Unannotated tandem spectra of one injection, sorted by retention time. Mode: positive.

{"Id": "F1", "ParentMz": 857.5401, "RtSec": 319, "mzs": [120.048, 161.132, 175.146, 179.143, 189.167, 201.164, 215.175, 243.209, 250.108, 316.188, 356.189, 381.308, 382.318, 506.328, 507.331, 508.331, 528.313, 560.244], "intensities": [9, 5, 3, 19, 4, 7, 6, 4, 5, 7, 3, 7, 3, 100, 30, 8, 5, 4]}

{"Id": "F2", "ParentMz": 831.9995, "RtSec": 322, "mzs": [381.315, 396.224, 506.330, 507.335, 508.328, 524.340, 528.230, 528.311, 529.308, 544.292, 546.320, 547.327, 564.331, 565.342, 566.331, 586.316, 587.313, 829.041], "intensities": [5, 3, 100, 37, 9, 7, 3, 19, 8, 3, 24, 9, 44, 12, 3, 9, 3, 3]}

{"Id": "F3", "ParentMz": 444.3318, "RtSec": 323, "mzs": [95.085, 121.102, 144.101, 161.130, 177.162, 187.149, 195.173, 213.158, 223.173, 241.188, 255.210, 259.191, 260.192, 297.202, 325.188, 343.213, 427.314, 444.333], "intensities": [18, 18, 22, 17, 31, 15, 27, 13, 15, 27, 13, 86, 17, 41, 20, 37, 14, 100]}

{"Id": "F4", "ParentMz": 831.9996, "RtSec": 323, "mzs": [201.163, 381.312, 506.237, 506.331, 507.332, 508.330, 524.341, 528.237, 528.310, 529.308, 546.254, 546.324, 547.332, 564.247, 564.330, 565.337, 566.334, 586.321], "intensities": [5, 8, 7, 100, 32, 11, 4, 4, 23, 4, 3, 28, 6, 5, 43, 15, 3, 7]}

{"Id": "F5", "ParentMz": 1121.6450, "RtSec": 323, "mzs": [506.328, 507.330, 508.339, 524.340, 525.345, 542.354, 546.322, 547.326, 564.335, 565.332, 566.330, 586.316, 1049.601, 1050.607, 1067.630, 1085.646, 1086.636, 1105.697], "intensities": [100, 43, 11, 31, 10, 12, 12, 9, 91, 35, 9, 19, 22, 17, 9, 12, 10, 8]}

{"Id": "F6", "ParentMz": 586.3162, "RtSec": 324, "mzs": [147.121, 159.124, 255.211, 371.333, 548.266, 550.241, 550.299, 558.013, 560.246, 566.268, 568.297, 569.258, 569.324, 580.296, 583.285, 583.330, 584.297, 586.313], "intensities": [2, 2, 2, 3, 3, 4, 4, 4, 4, 3, 8, 2, 4, 6, 3, 2, 10, 100]}

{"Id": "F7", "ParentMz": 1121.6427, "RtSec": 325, "mzs": [506.328, 507.331, 508.323, 524.336, 525.347, 546.322, 564.331, 565.339, 566.329, 580.324, 586.316, 1049.609, 1050.583, 1051.591, 1067.620, 1085.618, 1086.648, 1105.674], "intensities": [95, 33, 9, 25, 8, 13, 100, 34, 11, 10, 14, 18, 12, 8, 13, 12, 10, 11]}

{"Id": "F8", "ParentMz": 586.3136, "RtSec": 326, "mzs": [141.019, 295.247, 506.329, 546.281, 550.293, 558.001, 558.034, 560.255, 562.284, 566.294, 568.305, 569.315, 580.300, 581.278, 583.307, 584.237, 584.285, 586.315], "intensities": [2, 1, 1, 1, 3, 2, 2, 3, 2, 2, 5, 2, 5, 1, 4, 2, 5, 100]}

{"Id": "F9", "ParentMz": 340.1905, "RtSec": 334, "mzs": [95.083, 102.092, 105.063, 117.077, 130.049, 130.087, 142.031, 142.057, 161.118, 181.970, 206.097, 211.146, 266.000, 324.057, 340.191], "intensities": [5, 4, 4, 6, 16, 5, 9, 5, 7, 4, 5, 13, 4, 4, 100]}

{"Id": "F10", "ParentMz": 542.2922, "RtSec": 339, "mzs": [126.022, 147.118, 148.003, 161.132, 175.148, 189.162, 201.162, 203.177, 215.180, 250.109, 257.228, 381.316, 416.290, 417.278, 418.275, 506.330, 507.336, 542.289], "intensities": [20, 8, 100, 9, 13, 8, 16, 9, 19, 11, 8, 14, 28, 39, 12, 31, 13, 42]}

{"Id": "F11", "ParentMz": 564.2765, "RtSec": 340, "mzs": [148.003, 149.009, 149.998, 161.134, 403.297, 525.245, 528.310, 529.313, 530.324, 542.293, 543.269, 544.273, 544.308, 545.304, 546.321, 547.313, 561.275, 564.272], "intensities": [41, 4, 2, 2, 3, 2, 41, 11, 5, 3, 2, 4, 5, 4, 4, 2, 3, 100]}

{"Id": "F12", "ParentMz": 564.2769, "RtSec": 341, "mzs": [148.004, 149.996, 201.160, 254.199, 255.210, 367.335, 525.253, 528.313, 529.311, 530.278, 530.313, 543.270, 544.287, 545.313, 546.321, 548.319, 561.291, 564.272], "intensities": [61, 4, 4, 3, 5, 3, 3, 41, 17, 3, 6, 11, 9, 4, 6, 3, 3, 100]}

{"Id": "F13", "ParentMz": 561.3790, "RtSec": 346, "mzs": [141.015, 147.116, 148.002, 161.136, 201.164, 203.180, 215.182, 229.196, 255.214, 271.241, 283.245, 367.340, 482.358, 506.313, 507.328, 528.251, 528.312, 529.322], "intensities": [11, 12, 100, 16, 31, 12, 29, 12, 15, 11, 11, 11, 13, 23, 11, 14, 66, 15]}

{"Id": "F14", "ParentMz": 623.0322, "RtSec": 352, "mzs": [287.947, 289.944, 290.928, 331.952, 351.961, 353.956, 393.972, 413.979, 415.967, 455.987, 457.978, 475.994, 477.988, 478.992, 540.005, 541.009, 558.016, 623.031], "intensities": [5, 10, 5, 13, 11, 6, 22, 14, 15, 19, 6, 22, 41, 5, 100, 11, 29, 84]}

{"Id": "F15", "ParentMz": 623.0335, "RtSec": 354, "mzs": [125.992, 269.937, 289.946, 331.950, 351.962, 393.972, 395.966, 413.975, 415.971, 455.989, 457.982, 475.993, 477.989, 478.968, 540.007, 541.010, 558.017, 623.032], "intensities": [6, 6, 6, 11, 9, 21, 5, 15, 18, 20, 6, 20, 43, 5, 96, 12, 34, 100]}

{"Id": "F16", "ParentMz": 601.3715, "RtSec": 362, "mzs": [142.938, 149.136, 164.892, 164.924, 181.008, 184.065, 199.022, 200.028, 217.033, 422.301, 461.271, 545.272, 545.298, 558.200, 562.263, 576.253, 579.252, 599.344], "intensities": [36, 14, 7, 54, 11, 8, 100, 8, 21, 7, 7, 7, 12, 7, 6, 7, 9, 12]}

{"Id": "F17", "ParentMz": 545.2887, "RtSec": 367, "mzs": [107.084, 126.022, 142.937, 148.003, 163.150, 189.162, 201.164, 250.105, 257.223, 381.309, 383.326, 384.331, 485.258, 508.344, 509.343, 530.328, 531.332, 545.287], "intensities": [5, 12, 47, 100, 6, 6, 6, 6, 5, 7, 12, 7, 7, 20, 8, 93, 7, 51]}

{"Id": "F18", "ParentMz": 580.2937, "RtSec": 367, "mzs": [107.080, 255.210, 503.247, 521.259, 539.269, 540.277, 541.263, 557.280, 558.222, 558.288, 559.235, 559.290, 560.274, 562.262, 563.209, 563.267, 564.259, 575.294], "intensities": [6, 7, 6, 8, 48, 13, 6, 100, 5, 45, 6, 15, 5, 37, 7, 18, 9, 18]}

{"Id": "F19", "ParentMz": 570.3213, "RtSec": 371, "mzs": [104.103, 150.141, 156.028, 184.029, 184.074, 215.177, 223.107, 243.127, 262.165, 273.148, 307.226, 329.210, 335.222, 336.218, 350.210, 560.265, 568.318, 570.321], "intensities": [2, 2, 2, 1, 12, 2, 1, 1, 1, 2, 5, 1, 11, 2, 1, 2, 2, 100]}

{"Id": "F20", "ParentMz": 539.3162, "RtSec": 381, "mzs": [147.108, 173.135, 175.141, 187.150, 199.018, 201.167, 203.179, 205.161, 215.178, 250.112, 255.214, 257.229, 285.222, 363.285, 364.292, 381.315, 506.287, 506.329], "intensities": [6, 7, 6, 5, 13, 7, 5, 6, 14, 11, 6, 7, 6, 100, 25, 11, 8, 15]}

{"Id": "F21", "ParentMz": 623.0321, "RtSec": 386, "mzs": [269.938, 289.939, 291.936, 331.955, 333.951, 351.959, 353.953, 393.968, 413.972, 415.968, 455.987, 457.982, 475.995, 477.991, 540.007, 541.006, 558.012, 623.030], "intensities": [6, 7, 6, 14, 6, 10, 6, 26, 14, 16, 24, 6, 25, 48, 100, 16, 42, 91]}

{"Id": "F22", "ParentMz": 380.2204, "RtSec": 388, "mzs": [123.111, 129.104, 131.973, 133.096, 137.120, 143.085, 145.107, 147.120, 180.067, 184.121, 222.184, 232.170, 243.208, 255.214, 285.128, 338.175, 339.172, 380.221], "intensities": [6, 6, 4, 4, 5, 4, 4, 7, 7, 5, 4, 4, 5, 11, 5, 40, 8, 100]}

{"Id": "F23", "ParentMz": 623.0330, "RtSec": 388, "mzs": [287.945, 289.942, 291.935, 331.955, 349.965, 351.964, 353.958, 393.970, 413.978, 415.969, 455.986, 457.982, 475.998, 477.991, 540.006, 541.001, 558.020, 623.033], "intensities": [5, 9, 5, 13, 6, 9, 7, 22, 16, 13, 22, 8, 19, 34, 100, 13, 29, 84]}

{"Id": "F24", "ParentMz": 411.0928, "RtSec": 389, "mzs": [130.050, 147.075, 187.139, 225.040, 225.060, 226.051, 227.038, 228.043, 229.035, 240.262, 265.273, 300.057, 301.060, 302.065, 314.287, 380.302, 380.336, 411.093], "intensities": [33, 9, 4, 10, 11, 7, 26, 5, 9, 5, 4, 7, 9, 6, 6, 4, 5, 100]}

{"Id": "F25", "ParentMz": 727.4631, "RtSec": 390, "mzs": [133.082, 146.976, 165.086, 184.074, 247.204, 248.207, 292.240, 293.242, 437.212, 542.333, 542.381, 542.488, 543.495, 544.495, 666.476, 667.482, 725.546, 727.462], "intensities": [1, 1, 1, 1, 1, 1, 1, 1, 1, 1, 1, 5, 2, 1, 3, 2, 2, 100]}

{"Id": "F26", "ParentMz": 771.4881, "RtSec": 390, "mzs": [177.110, 179.103, 184.072, 241.093, 247.207, 256.160, 290.019, 291.206, 291.230, 294.842, 345.204, 465.239, 542.493, 669.413, 751.513, 771.488], "intensities": [1, 1, 4, 1, 1, 1, 1, 1, 1, 1, 1, 1, 1, 1, 1, 100]}

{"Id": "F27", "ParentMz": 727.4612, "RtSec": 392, "mzs": [133.049, 146.981, 165.089, 184.071, 247.204, 263.943, 291.235, 315.218, 542.490, 543.390, 543.487, 666.365, 666.491, 667.484, 668.469, 725.529, 725.574, 727.459], "intensities": [1, 6, 1, 6, 1, 1, 1, 1, 17, 1, 8, 1, 10, 3, 2, 4, 4, 100]}

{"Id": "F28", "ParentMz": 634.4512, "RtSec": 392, "mzs": [133.085, 133.112, 137.136, 147.070, 148.091, 150.076, 165.094, 177.085, 177.113, 184.077, 191.108, 209.123, 221.132, 247.207, 248.209, 291.232, 491.296, 617.402], "intensities": [38, 9, 10, 14, 13, 9, 27, 8, 18, 14, 12, 11, 8, 100, 14, 91, 8, 14]}

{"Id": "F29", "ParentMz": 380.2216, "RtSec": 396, "mzs": [114.066, 124.994, 133.101, 139.072, 149.100, 157.100, 171.115, 187.117, 205.156, 247.879, 254.046, 332.042, 348.295, 380.222], "intensities": [20, 7, 6, 7, 8, 7, 8, 5, 6, 6, 7, 5, 5, 100]}

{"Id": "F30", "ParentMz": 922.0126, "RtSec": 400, "mzs": [95.089, 263.196, 301.112, 301.139, 302.146, 305.195, 340.820, 434.235, 443.084, 476.789, 641.337, 666.471, 677.988, 787.595, 789.992, 842.415, 918.580, 922.017], "intensities": [3, 3, 4, 12, 4, 3, 3, 3, 3, 3, 3, 3, 4, 3, 4, 3, 3, 100]}

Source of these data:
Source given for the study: animalia
Instrument: maXis
Preparation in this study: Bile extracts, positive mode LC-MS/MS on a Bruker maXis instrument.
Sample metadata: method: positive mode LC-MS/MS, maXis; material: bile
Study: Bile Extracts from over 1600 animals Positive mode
